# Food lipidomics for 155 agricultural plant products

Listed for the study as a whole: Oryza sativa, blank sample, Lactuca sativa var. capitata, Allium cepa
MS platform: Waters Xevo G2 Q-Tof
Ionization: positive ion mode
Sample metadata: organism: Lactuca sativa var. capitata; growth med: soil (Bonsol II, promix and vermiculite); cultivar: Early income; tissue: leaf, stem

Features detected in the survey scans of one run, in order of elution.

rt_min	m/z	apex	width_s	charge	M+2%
8.16	125.109	3.0e2	4	-	-
8.17	887.780	1.0e3	9	-	-
8.17	849.749	4.4e2	3	-	-
8.17	851.703	3.8e2	3	-	-
8.17	334.269	3.4e2	3	-	-
8.18	943.796	1.2e3	8	1	-
8.18	1002.849	1.0e3	7	-	-
8.18	1024.892	5.4e2	4	-	-
8.19	942.814	1.4e3	10	-	-
8.19	582.613	1.3e3	5	-	-
8.19	758.570	1.1e3	12	1	-
8.19	565.593	9.6e2	5	-	-
8.19	1002.890	9.1e2	3	1	25
8.19	886.782	8.2e2	9	-	-
8.19	946.812	5.4e2	8	-	-
8.19	713.497	5.2e2	4	-	-
8.20	916.829	1.0e3	8	-	-
8.20	886.796	8.8e2	6	-	-
8.20	924.819	6.2e2	5	-	-
8.20	926.791	4.6e2	4	-	-
8.20	855.742	3.3e2	6	-	-
8.21	583.623	8.3e2	6	-	-
8.21	171.148	8.2e2	4	-	-
8.21	691.507	4.6e2	7	-	-
8.21	808.562	4.6e2	6	-	-
8.21	575.502	4.5e2	12	-	-
8.21	756.550	3.7e2	9	-	-
8.22	893.688	1.3e3	9	-	-
8.22	988.847	9.9e2	7	1	-
8.22	894.704	9.3e2	5	-	-
8.22	960.828	6.8e2	6	1	-
8.22	879.704	3.1e2	4	-	-
8.23	170.129	9.8e2	18	-	-
8.23	1129.335	7.2e2	8	-	-
8.23	893.533	5.5e2	9	-	-
8.23	942.859	3.9e2	4	-	-
8.23	873.582	3.7e2	8	-	-
8.23	139.123	3.2e2	19	-	-
8.26	834.757	1.0e3	8	-	-
8.26	894.544	8.8e2	13	-	-
8.26	750.738	3.5e2	3	-	-
8.26	796.711	3.1e2	6	-	-
8.27	1015.866	9.3e2	7	-	-
8.27	688.493	6.0e2	10	-	-
8.27	969.818	5.8e2	7	-	-
8.27	1029.890	5.4e2	5	-	-
8.27	704.626	4.6e2	7	1	-
8.27	972.822	4.4e2	6	-	-
8.29	903.737	1.6e3	8	1	-
8.29	758.584	5.5e2	11	-	-
8.29	919.705	5.3e2	7	-	-
8.29	691.528	4.7e2	15	-	-
8.29	1028.875	4.7e2	6	-	-
8.29	954.826	4.2e2	6	1	-
8.29	717.440	3.5e2	7	-	-
8.29	727.640	3.1e2	5	-	-
8.31	796.733	1.6e3	7	1	-
8.31	811.550	1.2e3	5	-	-
8.31	814.565	5.3e2	7	-	-
8.31	713.491	4.3e2	7	-	-
8.32	993.840	1.3e3	6	-	-
8.32	715.498	7.9e2	9	-	-
8.32	697.482	5.8e2	10	-	-
8.32	782.586	4.8e2	7	-	-
8.32	750.698	4.3e2	5	-	-
8.32	767.654	3.4e2	4	-	-
8.34	860.770	5.6e2	8	-	-
8.35	784.549	6.3e2	8	1	-
8.35	648.654	5.7e2	5	-	-
8.36	758.563	8.9e2	6	-	-
8.36	784.587	6.0e2	9	-	-
8.36	715.522	4.4e2	4	-	-
8.36	393.276	3.3e2	7	-	-
8.36	970.816	3.0e2	9	-	-
8.37	872.583	1.3e3	11	-	-
8.37	859.805	5.5e2	5	-	-
8.37	129.109	3.9e2	5	-	-
8.37	890.054	3.8e2	5	2	-
8.37	688.486	3.6e2	10	-	-
8.38	690.518	9.6e2	9	-	-
8.38	695.477	8.9e2	8	1	-
8.38	966.831	3.5e2	7	-	-
8.38	759.586	3.2e2	4	-	-
8.40	1248.357	8.7e2	6	-	-
8.40	1085.692	6.3e2	4	-	-
8.40	1085.742	5.9e2	4	-	-
8.41	1209.333	1.4e3	4	1	-
8.42	749.615	8.5e2	5	-	-
8.42	780.548	5.7e2	3	-	-
8.42	575.496	3.4e2	10	-	-
8.43	887.792	7.7e2	6	-	-
8.43	976.832	3.8e2	8	-	-
8.43	972.879	3.6e2	5	-	-
8.44	1247.358	1.3e3	5	-	-
8.44	712.507	8.6e2	10	-	-
8.44	965.828	3.2e2	9	-	-
8.44	696.472	3.2e2	4	-	-
8.44	927.814	1.2e3	4	1	-
8.44	774.719	8.4e2	3	-	-
8.44	338.338	3.5e2	3	-	-
